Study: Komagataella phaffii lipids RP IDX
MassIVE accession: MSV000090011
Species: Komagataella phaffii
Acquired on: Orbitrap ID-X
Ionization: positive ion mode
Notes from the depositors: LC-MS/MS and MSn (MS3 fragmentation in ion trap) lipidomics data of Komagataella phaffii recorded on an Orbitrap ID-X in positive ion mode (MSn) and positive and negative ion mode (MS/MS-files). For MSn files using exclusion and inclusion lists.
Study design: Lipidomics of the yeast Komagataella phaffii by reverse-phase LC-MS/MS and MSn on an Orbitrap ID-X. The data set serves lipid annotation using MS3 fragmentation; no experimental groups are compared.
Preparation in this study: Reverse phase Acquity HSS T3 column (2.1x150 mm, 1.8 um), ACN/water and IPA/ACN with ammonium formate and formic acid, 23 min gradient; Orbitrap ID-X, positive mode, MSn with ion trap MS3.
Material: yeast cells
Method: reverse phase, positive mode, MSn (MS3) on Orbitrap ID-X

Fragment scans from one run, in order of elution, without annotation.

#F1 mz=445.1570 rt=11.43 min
# ++++, above 70% of base peak
73.0170
# ++, 10-30%
147.0160, 148.9380, 325.2361, 340.9430, 341.2550, 358.8591
# +, below 10%
91.1031, 221.0150, 225.1050, 281.1150, 285.0900, 324.7740, 325.9930, 341.6840, 358.3560

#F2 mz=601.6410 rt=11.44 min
# ++++, above 70% of base peak
81.0181, 95.1050
# +++, 30-70%
83.0711, 97.1230, 121.1350, 123.1271, 135.1550
# ++, 10-30%
79.0191, 93.0800, 107.0711, 111.0900, 133.0960, 147.0750, 149.1310
# +, below 10%
85.0900, 91.0341, 119.0860, 161.1250

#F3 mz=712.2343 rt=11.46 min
# ++++, above 70% of base peak
355.0990
# +++, 30-70%
371.0470, 429.1070
# ++, 10-30%
223.0250, 281.0621, 285.0160, 298.8520, 299.2250, 359.0340, 445.1451
# +, below 10%
91.0580, 148.9470, 225.1121, 296.8490, 297.2450, 340.9661, 373.1520, 415.1960

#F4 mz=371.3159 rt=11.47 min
# ++++, above 70% of base peak
129.0390
# +++, 30-70%
111.0611, 147.0670
# +, below 10%
72.9091, 82.8930, 91.0850, 95.0981, 122.8620, 139.0590, 228.1630, 234.9670, 240.2090, 241.0300, 268.0900, 284.7990, 354.7260, 355.2450

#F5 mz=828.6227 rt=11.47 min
# ++++, above 70% of base peak
784.6580
# +++, 30-70%
760.6470
# ++, 10-30%
741.5120
# +, below 10%
463.2120, 556.9861, 624.9490, 637.6130, 692.8830, 733.2730, 742.4750, 756.2630, 761.2810, 770.5930, 784.2451, 785.5200, 810.7620, 811.1020, 811.6790

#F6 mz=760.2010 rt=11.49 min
# ++++, above 70% of base peak
355.0410
# +++, 30-70%
371.1010
# ++, 10-30%
184.0990, 223.0700, 281.0810, 285.1140, 297.1220, 298.9820, 429.0830
# +, below 10%
149.0241, 185.0740, 225.0060, 341.0280, 355.7480, 359.0840, 372.1420, 575.5970, 760.1920

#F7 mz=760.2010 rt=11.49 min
# ++++, above 70% of base peak
355.0511, 371.1050
# +++, 30-70%
266.9691, 429.1170
# ++, 10-30%
250.9160, 341.0331, 575.6041
# +, below 10%
223.0210, 268.9601, 281.0410, 284.9600, 324.8720, 355.7080, 445.1050, 504.3360, 604.5460, 653.1050, 743.4490

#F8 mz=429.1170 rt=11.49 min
# ++++, above 70% of base peak
73.0250
# +++, 30-70%
148.9731, 324.9760, 340.9770
# ++, 10-30%
147.0960, 358.8880
# +, below 10%
74.0700, 75.0150, 91.0321, 147.9930, 207.0780, 224.9571, 281.2720, 325.3730, 325.8660, 341.7711, 361.1771

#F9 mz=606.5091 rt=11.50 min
# ++++, above 70% of base peak
311.2401, 571.4240
# +++, 30-70%
309.2990, 335.3661
# ++, 10-30%
261.2131, 337.3800, 589.6180
# +, below 10%
81.0650, 95.0930, 106.9840, 149.0220, 165.1550, 219.2300, 311.8090, 312.2100, 317.2410, 572.5331, 590.5420

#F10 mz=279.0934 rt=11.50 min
# ++++, above 70% of base peak
148.9091, 223.0580
# +++, 30-70%
219.0111, 251.0760
# ++, 10-30%
57.0550, 67.0350, 167.0990, 195.0290, 201.0590, 233.0670
# +, below 10%
122.9111, 171.9450, 178.9380, 219.7560, 228.8471, 237.1400

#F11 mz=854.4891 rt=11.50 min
# ++++, above 70% of base peak
786.5521
# ++, 10-30%
183.9990, 854.4830
# +, below 10%
132.9760, 310.8760, 355.0080, 439.1230, 504.1840, 623.3571, 745.7880, 767.4391, 769.1100, 787.0031, 787.3620, 788.0891, 809.9100, 810.5970, 810.9250

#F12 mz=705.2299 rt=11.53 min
# ++++, above 70% of base peak
357.0960, 358.0721, 359.0470
# +++, 30-70%
300.0990, 356.1100, 359.9951, 360.9410, 372.1270, 372.8830, 373.1910, 374.1800, 376.0250, 432.1000, 448.1260
# ++, 10-30%
225.0460, 287.0380, 301.0700, 361.8980
